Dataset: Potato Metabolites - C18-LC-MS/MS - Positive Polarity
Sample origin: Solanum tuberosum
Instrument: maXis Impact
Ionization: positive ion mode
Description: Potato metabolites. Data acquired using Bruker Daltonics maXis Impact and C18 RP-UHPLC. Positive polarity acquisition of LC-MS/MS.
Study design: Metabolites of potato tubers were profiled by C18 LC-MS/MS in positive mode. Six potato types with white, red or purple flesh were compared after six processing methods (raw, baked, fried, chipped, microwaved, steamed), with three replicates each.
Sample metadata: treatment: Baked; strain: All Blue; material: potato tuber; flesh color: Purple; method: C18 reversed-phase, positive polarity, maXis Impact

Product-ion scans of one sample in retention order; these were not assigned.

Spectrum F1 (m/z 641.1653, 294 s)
| m/z | rel. int. |
|---|---|
| 110.0719 | 85 |
| 120.0787 | 67 |
| 129.1010 | 143 |
| 136.0715 | 106 |
| 147.0444 | 73 |
| 201.1207 | 99 |
| 221.0935 | 65 |
| 317.0622 | 999 |
| 318.0658 | 183 |
| 319.0666 | 62 |

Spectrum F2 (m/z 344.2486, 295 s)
| m/z | rel. int. |
|---|---|
| 86.0962 | 560 |
| 100.0741 | 50 |
| 120.0765 | 153 |
| 130.0840 | 54 |
| 132.1000 | 103 |
| 185.1612 | 999 |
| 185.2026 | 74 |
| 186.1643 | 75 |
| 213.1554 | 148 |
| 231.1664 | 260 |

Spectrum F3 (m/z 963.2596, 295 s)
| m/z | rel. int. |
|---|---|
| 317.0604 | 999 |
| 318.0637 | 164 |
| 479.1096 | 157 |
| 480.1138 | 43 |
| 801.2097 | 151 |
| 802.2133 | 54 |
| 963.2599 | 102 |

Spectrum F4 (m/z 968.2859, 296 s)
| m/z | rel. int. |
|---|---|
| 147.0411 | 155 |
| 167.0312 | 114 |
| 293.0963 | 201 |
| 317.0604 | 999 |
| 318.0631 | 379 |
| 335.0696 | 336 |
| 479.1104 | 162 |
| 771.1987 | 145 |
| 772.2019 | 92 |
| 933.2495 | 145 |

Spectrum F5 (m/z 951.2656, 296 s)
| m/z | rel. int. |
|---|---|
| 147.0427 | 717 |
| 167.0320 | 390 |
| 209.0422 | 925 |
| 210.0454 | 91 |
| 275.0876 | 86 |
| 293.0984 | 637 |
| 294.1014 | 100 |
| 317.0622 | 344 |
| 335.0723 | 999 |
| 336.0754 | 166 |

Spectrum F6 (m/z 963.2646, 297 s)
| m/z | rel. int. |
|---|---|
| 293.0988 | 45 |
| 317.0616 | 999 |
| 318.0652 | 163 |
| 335.0718 | 79 |
| 479.1120 | 170 |
| 480.1140 | 45 |
| 801.2130 | 144 |
| 802.2162 | 72 |
| 963.2622 | 114 |

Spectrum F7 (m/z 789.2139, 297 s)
| m/z | rel. int. |
|---|---|
| 147.0422 | 999 |
| 148.0477 | 130 |
| 167.0318 | 454 |
| 209.0417 | 585 |
| 210.0433 | 155 |
| 293.0977 | 543 |
| 294.1032 | 124 |
| 317.0596 | 710 |
| 318.0648 | 107 |
| 335.0702 | 528 |

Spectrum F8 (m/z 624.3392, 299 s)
| m/z | rel. int. |
|---|---|
| 86.0970 | 46 |
| 136.0754 | 386 |
| 189.1224 | 95 |
| 249.1577 | 71 |
| 399.2149 | 101 |
| 455.9855 | 47 |
| 477.9869 | 64 |
| 540.0031 | 150 |
| 558.0143 | 71 |
| 622.0273 | 999 |

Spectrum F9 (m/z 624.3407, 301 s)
| m/z | rel. int. |
|---|---|
| 393.9700 | 42 |
| 475.9923 | 47 |
| 477.9861 | 70 |
| 540.0042 | 152 |
| 558.0151 | 45 |
| 622.0275 | 999 |

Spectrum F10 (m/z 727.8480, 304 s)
| m/z | rel. int. |
|---|---|
| 86.0985 | 366 |
| 120.0813 | 537 |
| 129.1024 | 766 |
| 147.0443 | 321 |
| 215.1381 | 411 |
| 231.1101 | 342 |
| 249.1219 | 999 |
| 277.1169 | 398 |
| 331.0780 | 374 |
| 545.3030 | 531 |

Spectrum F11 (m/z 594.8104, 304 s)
| m/z | rel. int. |
|---|---|
| 87.0571 | 486 |
| 120.0796 | 999 |
| 129.1012 | 673 |
| 136.0742 | 459 |
| 141.1035 | 451 |
| 169.1331 | 348 |
| 183.1477 | 400 |
| 486.2571 | 580 |
| 539.2542 | 464 |
| 594.8190 | 451 |

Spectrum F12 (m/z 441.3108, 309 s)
| m/z | rel. int. |
|---|---|
| 86.0979 | 175 |
| 116.0717 | 330 |
| 185.1662 | 999 |
| 186.1691 | 109 |
| 213.1610 | 597 |
| 214.1637 | 61 |
| 229.1566 | 284 |

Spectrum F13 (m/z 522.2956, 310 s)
| m/z | rel. int. |
|---|---|
| 120.0823 | 163 |
| 129.1025 | 171 |
| 136.0767 | 999 |
| 200.1415 | 248 |
| 205.0952 | 137 |
| 233.0936 | 397 |
| 250.1200 | 346 |
| 261.0885 | 196 |
| 278.1153 | 641 |
| 346.1765 | 171 |

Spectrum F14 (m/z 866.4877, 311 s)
| m/z | rel. int. |
|---|---|
| 104.0549 | 48 |
| 129.1005 | 48 |
| 147.0456 | 57 |
| 249.0379 | 57 |
| 293.1022 | 77 |
| 317.0653 | 49 |
| 863.9847 | 38 |
| 864.4744 | 31 |
| 864.9806 | 33 |
| 866.4873 | 999 |

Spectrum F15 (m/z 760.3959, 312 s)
| m/z | rel. int. |
|---|---|
| 136.0745 | 932 |
| 147.0432 | 514 |
| 183.1106 | 222 |
| 201.1221 | 999 |
| 229.1166 | 340 |
| 249.0373 | 311 |
| 293.1006 | 242 |
| 446.7309 | 329 |
| 448.2154 | 256 |
| 757.4161 | 226 |

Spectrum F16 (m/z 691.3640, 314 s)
| m/z | rel. int. |
|---|---|
| 173.1262 | 538 |
| 183.1115 | 349 |
| 201.1216 | 592 |
| 233.0947 | 760 |
| 261.0875 | 999 |
| 360.1524 | 386 |
| 425.1796 | 356 |
| 443.1911 | 484 |
| 461.2003 | 283 |
| 542.2585 | 296 |

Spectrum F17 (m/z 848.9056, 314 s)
| m/z | rel. int. |
|---|---|
| 129.0990 | 649 |
| 159.0818 | 371 |
| 213.0856 | 404 |
| 215.1380 | 578 |
| 216.0992 | 376 |
| 243.1306 | 549 |
| 412.2199 | 340 |
| 453.1577 | 338 |
| 846.4579 | 507 |
| 848.9048 | 999 |

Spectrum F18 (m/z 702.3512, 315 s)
| m/z | rel. int. |
|---|---|
| 129.0999 | 567 |
| 147.0735 | 431 |
| 183.1458 | 751 |
| 202.0784 | 244 |
| 211.1401 | 241 |
| 230.0726 | 930 |
| 326.1655 | 999 |
| 327.1245 | 363 |
| 587.8165 | 438 |
| 588.3181 | 389 |

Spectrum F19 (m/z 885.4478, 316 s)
| m/z | rel. int. |
|---|---|
| 129.0990 | 260 |
| 183.1452 | 230 |
| 186.1176 | 214 |
| 300.1131 | 326 |
| 317.0594 | 217 |
| 371.1471 | 281 |
| 585.2776 | 343 |
| 882.4691 | 269 |
| 883.4611 | 356 |
| 885.4499 | 999 |

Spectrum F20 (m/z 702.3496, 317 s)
| m/z | rel. int. |
|---|---|
| 129.0995 | 646 |
| 130.0470 | 337 |
| 147.0731 | 379 |
| 183.1458 | 594 |
| 211.1390 | 254 |
| 230.0723 | 877 |
| 326.1649 | 999 |
| 327.1234 | 343 |
| 327.1634 | 245 |
| 587.8134 | 370 |

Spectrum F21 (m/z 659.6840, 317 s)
| m/z | rel. int. |
|---|---|
| 120.0777 | 487 |
| 129.0996 | 424 |
| 141.0995 | 494 |
| 169.0925 | 770 |
| 169.1304 | 379 |
| 183.1455 | 664 |
| 197.1248 | 297 |
| 211.1385 | 999 |
| 430.1983 | 415 |
| 529.2679 | 326 |

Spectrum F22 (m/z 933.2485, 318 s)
| m/z | rel. int. |
|---|---|
| 317.0594 | 999 |
| 318.0632 | 171 |
| 479.1091 | 152 |
| 480.1118 | 41 |
| 771.1968 | 138 |
| 772.2006 | 56 |
| 931.4731 | 53 |
| 933.2498 | 95 |

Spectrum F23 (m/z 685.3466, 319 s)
| m/z | rel. int. |
|---|---|
| 136.0741 | 335 |
| 199.1780 | 86 |
| 233.0894 | 141 |
| 250.1159 | 118 |
| 261.0837 | 111 |
| 278.1106 | 999 |
| 279.1137 | 139 |
| 346.1701 | 76 |
| 391.1929 | 332 |
| 392.1931 | 65 |

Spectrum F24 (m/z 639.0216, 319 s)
| m/z | rel. int. |
|---|---|
| 129.1010 | 212 |
| 185.1261 | 144 |
| 222.1095 | 999 |
| 223.1123 | 164 |
| 293.1816 | 812 |
| 294.1848 | 166 |
| 456.2431 | 707 |
| 457.2384 | 358 |
| 474.2531 | 626 |
| 475.2567 | 210 |

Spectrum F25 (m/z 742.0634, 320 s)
| m/z | rel. int. |
|---|---|
| 129.1005 | 99 |
| 169.1324 | 100 |
| 183.1478 | 99 |
| 197.1255 | 156 |
| 300.1164 | 161 |
| 425.2352 | 114 |
| 454.1871 | 103 |
| 472.2834 | 999 |
| 473.2862 | 292 |
| 742.0639 | 161 |

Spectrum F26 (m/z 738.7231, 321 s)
| m/z | rel. int. |
|---|---|
| 129.1013 | 115 |
| 169.1320 | 135 |
| 197.1263 | 112 |
| 254.1584 | 108 |
| 274.1005 | 114 |
| 300.1160 | 143 |
| 371.1528 | 112 |
| 454.1892 | 123 |
| 472.2832 | 999 |
| 473.2862 | 220 |

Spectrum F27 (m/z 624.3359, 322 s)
| m/z | rel. int. |
|---|---|
| 120.0799 | 298 |
| 129.1015 | 183 |
| 166.0853 | 540 |
| 185.1634 | 278 |
| 187.1062 | 189 |
| 253.1165 | 497 |
| 326.1692 | 288 |
| 448.2441 | 142 |
| 570.3195 | 221 |
| 622.0250 | 999 |

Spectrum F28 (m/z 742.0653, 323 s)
| m/z | rel. int. |
|---|---|
| 120.0786 | 167 |
| 136.0735 | 174 |
| 169.1310 | 220 |
| 182.0792 | 160 |
| 197.1270 | 310 |
| 263.1381 | 464 |
| 371.1542 | 167 |
| 472.2823 | 999 |
| 473.2823 | 290 |
| 742.0631 | 184 |

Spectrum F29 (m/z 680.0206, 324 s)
| m/z | rel. int. |
|---|---|
| 86.0960 | 393 |
| 120.0785 | 538 |
| 129.1024 | 489 |
| 136.0741 | 405 |
| 159.0862 | 320 |
| 169.0948 | 321 |
| 215.1376 | 999 |
| 216.0990 | 366 |
| 217.1351 | 630 |
| 243.1313 | 522 |

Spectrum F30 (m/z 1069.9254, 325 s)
| m/z | rel. int. |
|---|---|
| 110.0698 | 743 |
| 120.0791 | 255 |
| 159.0902 | 336 |
| 261.1169 | 246 |
| 349.1566 | 344 |
| 377.1512 | 696 |
| 448.1876 | 285 |
| 563.2132 | 747 |
| 564.2195 | 275 |
| 1069.9253 | 999 |

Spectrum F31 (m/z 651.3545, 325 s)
| m/z | rel. int. |
|---|---|
| 120.0780 | 890 |
| 129.1004 | 584 |
| 183.1455 | 720 |
| 189.1197 | 578 |
| 286.1484 | 752 |
| 452.2296 | 999 |
| 452.7355 | 487 |
| 500.7591 | 602 |
| 545.2739 | 442 |
| 562.2869 | 664 |

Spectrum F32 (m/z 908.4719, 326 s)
| m/z | rel. int. |
|---|---|
| 129.1003 | 198 |
| 145.0488 | 445 |
| 163.0572 | 449 |
| 223.1642 | 267 |
| 226.1524 | 565 |
| 227.1611 | 180 |
| 289.0897 | 222 |
| 300.1794 | 244 |
| 325.1022 | 344 |
| 908.4684 | 999 |

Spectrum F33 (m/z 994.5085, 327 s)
| m/z | rel. int. |
|---|---|
| 303.1265 | 279 |
| 335.1298 | 340 |
| 448.2139 | 223 |
| 473.2343 | 361 |
| 636.2917 | 432 |
| 733.3069 | 220 |
| 750.3406 | 263 |
| 863.4124 | 606 |
| 864.4162 | 291 |
| 994.5076 | 999 |

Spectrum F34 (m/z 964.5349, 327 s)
| m/z | rel. int. |
|---|---|
| 129.0967 | 276 |
| 147.0424 | 994 |
| 213.0855 | 259 |
| 221.1005 | 602 |
| 249.0942 | 590 |
| 293.0992 | 999 |
| 298.2137 | 328 |
| 317.0634 | 606 |
| 435.1542 | 516 |
| 964.5324 | 587 |

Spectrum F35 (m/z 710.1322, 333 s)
| m/z | rel. int. |
|---|---|
| 110.0710 | 843 |
| 129.1041 | 882 |
| 169.1354 | 665 |
| 183.1487 | 920 |
| 263.1366 | 869 |
| 300.1185 | 671 |
| 363.7039 | 638 |
| 377.7036 | 999 |
| 434.2461 | 695 |
| 543.3112 | 987 |

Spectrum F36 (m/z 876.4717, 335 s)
| m/z | rel. int. |
|---|---|
| 110.0734 | 19 |
| 129.1016 | 22 |
| 136.0768 | 16 |
| 145.0479 | 18 |
| 197.1251 | 21 |
| 200.1385 | 17 |
| 344.1654 | 16 |
| 477.2284 | 15 |
| 873.4775 | 16 |
| 876.4716 | 999 |

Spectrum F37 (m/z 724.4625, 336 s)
| m/z | rel. int. |
|---|---|
| 120.0808 | 7 |
| 129.1008 | 10 |
| 136.0758 | 6 |
| 183.1491 | 9 |
| 201.1227 | 8 |
| 227.1071 | 6 |
| 383.2260 | 10 |
| 622.0304 | 6 |
| 722.4409 | 8 |
| 724.4624 | 999 |

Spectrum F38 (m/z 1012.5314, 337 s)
| m/z | rel. int. |
|---|---|
| 326.1714 | 250 |
| 425.2391 | 226 |
| 457.2048 | 216 |
| 556.3314 | 594 |
| 557.3328 | 243 |
| 765.3410 | 211 |
| 782.3648 | 346 |
| 881.4354 | 362 |
| 882.4381 | 214 |
| 1012.5305 | 999 |

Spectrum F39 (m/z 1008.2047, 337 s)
| m/z | rel. int. |
|---|---|
| 120.0839 | 267 |
| 129.1019 | 391 |
| 167.0354 | 282 |
| 226.1514 | 466 |
| 425.2413 | 318 |
| 457.2019 | 284 |
| 556.3295 | 399 |
| 763.4380 | 267 |
| 881.4423 | 466 |
| 1008.1956 | 999 |

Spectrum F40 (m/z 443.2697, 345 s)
| m/z | rel. int. |
|---|---|
| 398.3413 | 999 |
| 399.3446 | 268 |
| 400.3474 | 44 |

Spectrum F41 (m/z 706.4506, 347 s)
| m/z | rel. int. |
|---|---|
| 704.4390 | 7 |
| 706.4509 | 999 |

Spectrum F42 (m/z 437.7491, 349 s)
| m/z | rel. int. |
|---|---|
| 85.0288 | 47 |
| 98.0973 | 91 |
| 111.0470 | 45 |
| 129.0545 | 88 |
| 380.3287 | 46 |
| 398.3409 | 999 |
| 399.3446 | 374 |
| 400.3500 | 111 |
| 401.3538 | 46 |
| 437.7506 | 50 |

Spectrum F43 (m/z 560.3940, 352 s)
| m/z | rel. int. |
|---|---|
| 120.0804 | 6 |
| 558.3815 | 5 |
| 560.3938 | 999 |

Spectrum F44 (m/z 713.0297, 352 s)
| m/z | rel. int. |
|---|---|
| 86.0979 | 432 |
| 129.1004 | 344 |
| 136.0750 | 340 |
| 146.0648 | 815 |
| 174.0578 | 519 |
| 187.0734 | 464 |
| 289.0841 | 409 |
| 302.0961 | 409 |
| 709.4633 | 999 |
| 710.4756 | 423 |

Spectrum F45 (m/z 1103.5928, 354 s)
| m/z | rel. int. |
|---|---|
| 129.1005 | 31 |
| 169.1332 | 36 |
| 186.1235 | 28 |
| 325.1122 | 37 |
| 425.2380 | 52 |
| 567.3591 | 47 |
| 1094.0839 | 50 |
| 1094.5856 | 34 |
| 1095.0807 | 38 |
| 1103.5912 | 999 |

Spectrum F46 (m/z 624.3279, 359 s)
| m/z | rel. int. |
|---|---|
| 120.0807 | 41 |
| 129.1008 | 71 |
| 173.1285 | 74 |
| 217.1338 | 50 |
| 245.1277 | 87 |
| 344.1951 | 44 |
| 477.9881 | 57 |
| 540.0038 | 129 |
| 558.0164 | 45 |
| 622.0283 | 999 |

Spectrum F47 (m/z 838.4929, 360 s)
| m/z | rel. int. |
|---|---|
| 120.0814 | 23 |
| 129.1047 | 13 |
| 136.0734 | 29 |
| 199.1061 | 13 |
| 217.1296 | 13 |
| 225.1183 | 13 |
| 241.0820 | 13 |
| 245.1271 | 17 |
| 259.0919 | 18 |
| 838.4935 | 999 |

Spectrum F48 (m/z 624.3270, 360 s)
| m/z | rel. int. |
|---|---|
| 173.1278 | 48 |
| 245.1279 | 53 |
| 344.1964 | 44 |
| 475.9946 | 40 |
| 477.9892 | 61 |
| 540.0051 | 149 |
| 558.0148 | 65 |
| 622.0283 | 999 |

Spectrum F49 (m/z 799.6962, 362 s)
| m/z | rel. int. |
|---|---|
| 183.1481 | 323 |
| 185.1643 | 999 |
| 199.1070 | 263 |
| 201.1223 | 248 |
| 211.1450 | 276 |
| 213.1584 | 952 |
| 227.1031 | 823 |
| 326.1700 | 277 |
| 514.3698 | 698 |
| 718.3909 | 441 |

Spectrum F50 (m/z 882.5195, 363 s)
| m/z | rel. int. |
|---|---|
| 120.0827 | 11 |
| 129.1020 | 13 |
| 197.1311 | 8 |
| 245.1293 | 7 |
| 269.1036 | 7 |
| 296.1969 | 10 |
| 461.2773 | 9 |
| 694.3342 | 8 |
| 880.4951 | 23 |
| 882.5203 | 999 |

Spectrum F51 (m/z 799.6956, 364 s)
| m/z | rel. int. |
|---|---|
| 86.0989 | 506 |
| 136.0747 | 377 |
| 183.1492 | 400 |
| 185.1646 | 999 |
| 201.1199 | 360 |
| 213.1584 | 822 |
| 227.1017 | 948 |
| 229.1150 | 529 |
| 327.2503 | 445 |
| 402.1842 | 366 |

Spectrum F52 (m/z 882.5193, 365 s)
| m/z | rel. int. |
|---|---|
| 116.0706 | 66 |
| 129.1036 | 66 |
| 136.0750 | 112 |
| 147.0683 | 52 |
| 169.1320 | 56 |
| 187.1500 | 67 |
| 245.1289 | 64 |
| 832.5886 | 51 |
| 880.5093 | 70 |
| 882.5190 | 999 |

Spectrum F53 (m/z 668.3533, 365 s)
| m/z | rel. int. |
|---|---|
| 120.0783 | 431 |
| 129.1014 | 645 |
| 136.0746 | 702 |
| 211.1419 | 361 |
| 217.1332 | 534 |
| 218.1484 | 438 |
| 233.1620 | 271 |
| 245.1264 | 999 |
| 247.1420 | 255 |
| 344.1977 | 541 |

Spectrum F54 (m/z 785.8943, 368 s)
| m/z | rel. int. |
|---|---|
| 120.0810 | 191 |
| 166.0860 | 178 |
| 173.1282 | 627 |
| 201.1230 | 253 |
| 217.1332 | 760 |
| 245.1278 | 999 |
| 265.1542 | 335 |
| 344.1965 | 369 |
| 509.2749 | 416 |
| 510.2769 | 142 |

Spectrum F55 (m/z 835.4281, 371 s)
| m/z | rel. int. |
|---|---|
| 86.0967 | 361 |
| 120.0819 | 211 |
| 166.0858 | 220 |
| 169.0968 | 190 |
| 173.1277 | 220 |
| 217.1323 | 516 |
| 245.1276 | 999 |
| 265.1513 | 443 |
| 344.1977 | 345 |
| 509.2713 | 280 |

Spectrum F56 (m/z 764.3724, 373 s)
| m/z | rel. int. |
|---|---|
| 129.1016 | 251 |
| 143.1172 | 574 |
| 166.0861 | 287 |
| 217.1332 | 970 |
| 245.1291 | 999 |
| 246.1301 | 311 |
| 247.1428 | 275 |
| 265.1542 | 500 |
| 344.1935 | 424 |
| 509.2755 | 511 |

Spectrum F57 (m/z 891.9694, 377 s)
| m/z | rel. int. |
|---|---|
| 129.0999 | 597 |
| 173.1271 | 382 |
| 185.1651 | 437 |
| 213.1607 | 447 |
| 217.1343 | 732 |
| 245.1277 | 999 |
| 265.1537 | 692 |
| 344.1945 | 592 |
| 509.2747 | 657 |
| 510.2747 | 300 |

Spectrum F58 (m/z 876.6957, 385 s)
| m/z | rel. int. |
|---|---|
| 104.0555 | 607 |
| 129.1014 | 620 |
| 147.1129 | 373 |
| 187.0697 | 411 |
| 200.1372 | 462 |
| 211.1047 | 467 |
| 228.1344 | 873 |
| 357.1777 | 443 |
| 673.3870 | 999 |
| 772.4508 | 725 |

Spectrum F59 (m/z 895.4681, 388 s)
| m/z | rel. int. |
|---|---|
| 86.0971 | 477 |
| 129.1042 | 411 |
| 228.1312 | 347 |
| 229.1208 | 425 |
| 246.1423 | 999 |
| 326.1695 | 328 |
| 356.1891 | 441 |
| 374.2046 | 458 |
| 521.2661 | 488 |
| 678.3096 | 347 |

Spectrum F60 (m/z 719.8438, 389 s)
| m/z | rel. int. |
|---|---|
| 120.0800 | 741 |
| 216.0994 | 625 |
| 226.0818 | 331 |
| 227.0651 | 324 |
| 229.1183 | 510 |
| 244.0929 | 999 |
| 258.1016 | 372 |
| 276.1334 | 362 |
| 326.1713 | 579 |
| 357.1744 | 763 |
